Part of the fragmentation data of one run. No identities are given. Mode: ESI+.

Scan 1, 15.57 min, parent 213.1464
strong (>30%): 77.039
medium (5-30%): 141.000 78.042

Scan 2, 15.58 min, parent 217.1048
strong (>30%): 101.060 90.976 91.053 136.930 155.151 217.102 97.969 111.891
medium (5-30%): 183.094 101.089 160.831 199.244 191.205 101.103 166.990
weak (<5%): 91.033 66.906

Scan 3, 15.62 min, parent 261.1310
strong (>30%): 261.132
medium (5-30%): 90.977 125.008 253.050 176.925 135.895 83.087 132.971 156.090 161.134 157.874 82.943
weak (<5%): 244.130 243.247 163.039 243.840 144.020 135.917 253.099 253.129 156.127 91.032

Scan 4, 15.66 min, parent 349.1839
strong (>30%): 349.185 69.079
medium (5-30%): 277.138 123.040 70.074 133.063 220.091 129.098 225.107 215.142 263.114 161.094 319.149 161.054 199.106 234.085
weak (<5%): 236.097 319.186 115.139 233.058 321.121 207.099 60.043 308.029 170.874 60.050 235.769 316.687

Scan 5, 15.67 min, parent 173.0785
strong (>30%): 96.961 133.075 83.048 100.931 147.085 146.083 97.964 100.007
medium (5-30%): 137.961 159.088 116.906 101.940 102.036 160.182 102.012 146.185 147.110 83.070 133.124 92.049

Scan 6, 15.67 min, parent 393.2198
strong (>30%): 393.223 164.117 174.053 69.996 181.081
medium (5-30%): 233.112 268.173 333.198 130.086 127.008 288.797 273.144 337.165 259.091 361.192 363.211 313.297 257.873 348.854 304.827 233.065 361.164 192.078 319.187 253.137 214.917 188.961 359.181

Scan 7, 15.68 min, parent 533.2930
strong (>30%): 533.292
medium (5-30%): 89.060 517.274 472.762 289.090 223.059 427.826 252.871 465.233
weak (<5%): 391.206 420.805 233.075 475.228 529.403 296.863 490.127 487.733 418.989 278.802 407.298 423.395 279.703 526.203 89.089 218.851 211.842

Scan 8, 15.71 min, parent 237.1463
strong (>30%): 68.009 156.892 177.919 202.158 221.119 84.960 109.064 181.012 148.120 174.105
medium (5-30%): 181.087 201.007 107.963 68.032 85.065 156.926 111.050 68.046 184.207 86.069

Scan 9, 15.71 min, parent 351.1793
strong (>30%): 351.180 90.978 80.949 97.028 110.094
medium (5-30%): 286.866 204.938 305.266 159.055 158.963 320.190 153.125 219.098 92.046 293.174 312.891 81.021 295.212 251.245 321.198 279.860
weak (<5%): 276.284 222.261

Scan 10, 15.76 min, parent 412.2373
strong (>30%): 412.234 90.976 80.947 292.220 149.133 304.826 82.944 135.038 283.094 87.046 218.943 335.910 308.141 382.143
medium (5-30%): 183.038 273.067 315.314 396.079 267.158 173.080 357.203 259.976 301.926 315.351 347.352 221.154 149.162 82.968

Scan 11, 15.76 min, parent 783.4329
strong (>30%): 783.433
medium (5-30%): 775.596 440.132 595.328 612.074 513.827 120.081 718.465 391.745
weak (<5%): 288.918 226.949 445.885 700.928 765.719 691.647 635.013 299.048 765.250 694.043 198.047 768.130 683.264 748.494 646.989 579.682 594.011 534.808 766.182

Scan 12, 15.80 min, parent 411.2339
strong (>30%): 411.235 90.974 277.139 133.085 181.106
medium (5-30%): 144.086 141.026 275.159 198.148 280.006 346.207 80.946 332.847 208.934 87.044 171.113 353.170 248.811 151.071 200.115 223.831 165.089 281.340 393.309 282.083
weak (<5%): 181.136 371.183 375.432

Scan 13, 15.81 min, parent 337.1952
strong (>30%): 233.146 111.043 305.170 180.895 202.932 279.240 320.191 278.875 261.143 307.183 205.044 278.909 126.053 263.160 245.146
medium (5-30%): 144.057 278.314 327.230 322.171 149.056 279.854 111.072 322.196 99.124 207.104 165.158 279.732 124.055

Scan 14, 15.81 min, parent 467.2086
strong (>30%): 467.204 434.250 144.079 123.039 64.978 236.929 110.064 157.120 295.114 257.101 130.086 332.924
medium (5-30%): 232.127 409.220 73.063 385.122 253.098 404.154 273.145 280.884 87.980 222.106 168.099 156.961 437.210 377.189 412.157

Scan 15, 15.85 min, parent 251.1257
strong (>30%): 251.127 140.903 149.022 107.015 153.091 184.977 177.087 128.893 125.089
medium (5-30%): 238.812 165.976 204.250 238.827 107.050 153.128 215.957
weak (<5%): 149.079 140.971

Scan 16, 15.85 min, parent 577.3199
strong (>30%): 577.321
medium (5-30%): 133.084 89.059 373.898 172.113 188.101 443.801
weak (<5%): 570.772 522.253 408.963 463.794 459.207 460.084 166.086 563.117 339.947 547.756 546.214 546.270 80.055 308.898 445.201 447.097 574.384 458.704 299.800

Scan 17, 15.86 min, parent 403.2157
strong (>30%): 261.110 165.023 285.071 359.209 83.087 146.107 156.139 343.187 69.032 132.101 170.062 217.053 307.152
medium (5-30%): 298.307 310.341 128.947 334.406 161.094 267.094 307.175 300.191 285.117 359.171 386.211 80.946 156.173 371.854

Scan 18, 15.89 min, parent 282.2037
strong (>30%): 250.177
medium (5-30%): 251.180 282.206 89.058 237.146 266.141 127.006
weak (<5%): 252.185

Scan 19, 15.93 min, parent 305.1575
strong (>30%): 305.158
medium (5-30%): 71.049 269.832
weak (<5%): 165.014 224.112 220.870 192.098 162.024 71.065 191.089 91.106 91.034 232.894 141.079 200.912 71.085 257.826 240.778 220.900

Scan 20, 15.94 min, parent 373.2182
strong (>30%): 373.220
medium (5-30%): 357.204 280.829 314.302 313.195 253.897 311.157 89.058 262.865
weak (<5%): 187.154 218.218 245.926 262.954 113.973 357.280

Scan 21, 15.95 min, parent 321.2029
strong (>30%): 321.203 247.081 137.059 123.043 233.114 306.199 189.040 233.063 274.947 265.140 195.881
medium (5-30%): 292.261 179.105 280.066 293.202 279.915 191.199 160.205 289.180 136.065 123.072 223.061 249.144 294.301 177.014 306.251 144.138 247.146

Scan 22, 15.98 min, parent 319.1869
strong (>30%): 203.099 147.119 88.021 251.178 148.081 82.944 255.007 319.184 145.017 262.862 93.070
medium (5-30%): 135.114 263.106 148.110 169.018 88.050 294.784 147.172 82.971 154.954
weak (<5%): 251.268

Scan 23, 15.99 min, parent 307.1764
strong (>30%): 236.161 307.180 187.059 156.993 69.070 279.072 229.156 146.044 203.077 281.135 137.058 130.086
medium (5-30%): 203.256 123.115 154.024 175.995 195.036 187.099 236.224 187.118 69.089 265.969
weak (<5%): 203.107

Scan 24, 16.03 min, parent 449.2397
strong (>30%): 133.085 90.973 431.239 144.062 232.099 277.143 235.133 334.914 116.069 319.149 366.192 284.957 279.159 165.090 219.135 435.289 168.110 247.092 277.174 262.131 393.231 166.064
medium (5-30%): 203.091 325.212 392.088 417.227 214.892 373.237

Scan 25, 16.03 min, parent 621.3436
strong (>30%): 621.343
medium (5-30%): 102.067 226.950 197.970 527.298 393.129 604.844 446.284 576.673 507.778 89.060 377.160 453.007 516.586 133.081 380.885 578.703 601.753 209.116 437.233 581.327 577.723 572.070 281.098 505.230 391.041 89.909 605.430

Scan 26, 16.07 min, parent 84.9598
strong (>30%): 61.925
medium (5-30%): 77.662 73.664

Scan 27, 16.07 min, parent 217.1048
strong (>30%): 217.105
medium (5-30%): 80.946 192.040 105.098 162.193 115.936
weak (<5%): 117.853 66.886 141.914 182.854

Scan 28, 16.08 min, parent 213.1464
strong (>30%): 158.024 60.079 124.965 123.042 172.110 140.919 84.052 96.088 71.049 188.970
medium (5-30%): 136.931 81.068 213.149 130.941 113.059 188.996
weak (<5%): 89.111

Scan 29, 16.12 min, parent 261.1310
strong (>30%): 261.131
medium (5-30%): 79.052 74.058 219.011 227.180 146.067
weak (<5%): 233.152 84.900 243.769 230.891 95.966 79.091 231.224 81.060 79.104 89.989

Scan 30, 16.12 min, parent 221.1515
strong (>30%): 195.070 96.936 88.045 137.964 149.020
medium (5-30%): 151.917 140.104 169.189 86.991 96.979

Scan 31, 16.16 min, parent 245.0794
strong (>30%): 69.068 119.088 215.070 142.158 230.123
medium (5-30%): 107.101 143.027 209.131 215.100 156.077

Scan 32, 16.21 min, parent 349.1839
strong (>30%): 349.185
medium (5-30%): 178.092 237.146 82.944 143.034 90.976 217.082 149.060 257.187 136.108 221.116 175.042 207.946 206.155
weak (<5%): 119.084 188.912 299.059 334.223 211.092 261.147 233.081 86.996

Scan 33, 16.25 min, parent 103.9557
strong (>30%): 62.929
medium (5-30%): 91.058 62.953

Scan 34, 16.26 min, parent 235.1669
strong (>30%): 100.990 134.060 97.008 90.119
medium (5-30%): 128.011 153.980 134.092

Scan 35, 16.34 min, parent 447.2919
strong (>30%): 447.293
medium (5-30%): 206.117 310.860 437.753 269.149 330.315 93.922 166.059 116.068 373.199 430.244
weak (<5%): 174.934 395.169 377.153 131.068 404.210 290.138 241.007 374.268 429.518 90.977 233.112 265.011

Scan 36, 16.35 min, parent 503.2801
strong (>30%): 503.282
medium (5-30%): 80.947 437.238 177.110 487.298 278.908 212.132 489.589 300.125 124.110 335.124 89.059 71.049 435.231 65.080 437.202 347.179 303.084 398.216 378.838
weak (<5%): 255.120 401.690 67.014 400.822 462.129 123.997 349.138 333.318

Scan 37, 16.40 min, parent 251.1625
strong (>30%): 124.035 206.936 175.880 107.082 251.159 69.069 133.099
medium (5-30%): 222.967 222.916 124.082 94.969 208.071 175.917 112.931 176.110
weak (<5%): 206.978 207.013 227.095

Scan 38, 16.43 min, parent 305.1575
strong (>30%): 305.157
medium (5-30%): 141.069 90.978 86.096 124.116 263.131
weak (<5%): 135.116 189.069 275.702 91.006 88.977 135.082

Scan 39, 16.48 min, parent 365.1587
strong (>30%): 303.155 304.161
medium (5-30%): 69.032 256.132 193.082 204.057 303.119 189.039 321.119 299.126 252.910 245.075 226.907 327.147 365.158 141.013 322.196 189.898
weak (<5%): 233.070

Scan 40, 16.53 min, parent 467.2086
strong (>30%): 467.203
medium (5-30%): 319.115 83.047 243.100 113.059 411.157 133.063 335.108 357.773 377.184 370.195 368.113
weak (<5%): 231.058 413.217 366.268 80.947 277.093 360.875 355.212 179.068 320.114 318.003 235.094 145.015 319.329 325.166 397.723 384.273

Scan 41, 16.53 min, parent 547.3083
strong (>30%): 547.308
medium (5-30%): 517.249 445.841 513.272 281.133 144.077 412.823 349.171 216.918
weak (<5%): 90.976 289.102 517.778 327.137 507.757 285.314 502.275 507.799 434.778 515.068 469.030 269.205 352.148 486.006 517.304 413.104 472.958 530.002 219.073

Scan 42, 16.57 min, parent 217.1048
strong (>30%): 217.108 85.064 174.089 143.163 87.042 177.092 95.084
medium (5-30%): 143.070 95.107 177.129

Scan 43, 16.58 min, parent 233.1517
strong (>30%): 175.024 84.959 113.906 133.063 62.981 78.929
medium (5-30%): 221.236 175.073

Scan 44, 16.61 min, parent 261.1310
strong (>30%): 261.131
medium (5-30%): 121.058 203.065 113.095 227.060 200.204 120.995 219.126 91.992 114.965
weak (<5%): 189.024 229.890 80.890 148.128 121.117 121.036 85.109 200.241 227.111

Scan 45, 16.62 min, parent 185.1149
strong (>30%): 130.158 84.959 99.970 100.973 69.071
medium (5-30%): 98.095 98.960 96.960 100.954
weak (<5%): 100.012

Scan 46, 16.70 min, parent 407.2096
strong (>30%): 351.143 73.030 90.977 215.020 80.947 355.164 210.118 291.190
medium (5-30%): 284.257 363.223 151.073 335.023 123.039 274.059 391.241 251.122 85.995 203.065 349.123 377.188 303.076 333.202 253.905 247.132 318.238 362.289 73.054 83.049

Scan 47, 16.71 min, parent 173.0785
strong (>30%): 160.099 130.073 146.084 117.109
medium (5-30%): 96.959

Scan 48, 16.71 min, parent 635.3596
strong (>30%): 635.361
medium (5-30%): 436.747 430.911 603.828 522.888 507.091 90.976 460.967 272.104 499.809 216.922 226.949 176.083 349.194
weak (<5%): 375.139 573.787 589.590 551.193 158.959 89.056 463.828 604.871 89.982 373.291

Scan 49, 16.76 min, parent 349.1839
strong (>30%): 349.185
medium (5-30%): 69.070 90.977 319.150 113.059 195.135 192.879 298.224 203.998 318.865 167.039 125.054 163.070 267.149 248.194
weak (<5%): 101.058 220.874 263.154 299.122 290.145 265.105 185.044 289.172 113.087 222.992 318.912

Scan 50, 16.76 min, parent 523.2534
strong (>30%): 523.252
medium (5-30%): 89.060 411.192 506.241 366.813 506.272 336.287 150.063 473.822 468.194 507.351 442.201 323.234 319.047
weak (<5%): 478.031 371.161 450.294 460.817 467.180 389.426 323.810 439.240 323.102 353.862 478.510 391.006 391.704 481.266

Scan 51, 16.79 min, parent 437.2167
strong (>30%): 352.148 381.151 437.216
medium (5-30%): 353.154 382.151 337.128 65.925 338.125 109.025 383.153 232.106 355.148 354.151 419.160 163.072 364.212 139.037
weak (<5%): 303.128 365.809 371.687

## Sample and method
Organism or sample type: Homo sapiens
Acquired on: 6540 Q-TOF LC/MS
Sample: time: 16 h; treatment: IL-12/IL-18 plus anti-CD3/CD28; material: MAIT cells (CD161+ TCR Va7.2+), intracellular extract
Project: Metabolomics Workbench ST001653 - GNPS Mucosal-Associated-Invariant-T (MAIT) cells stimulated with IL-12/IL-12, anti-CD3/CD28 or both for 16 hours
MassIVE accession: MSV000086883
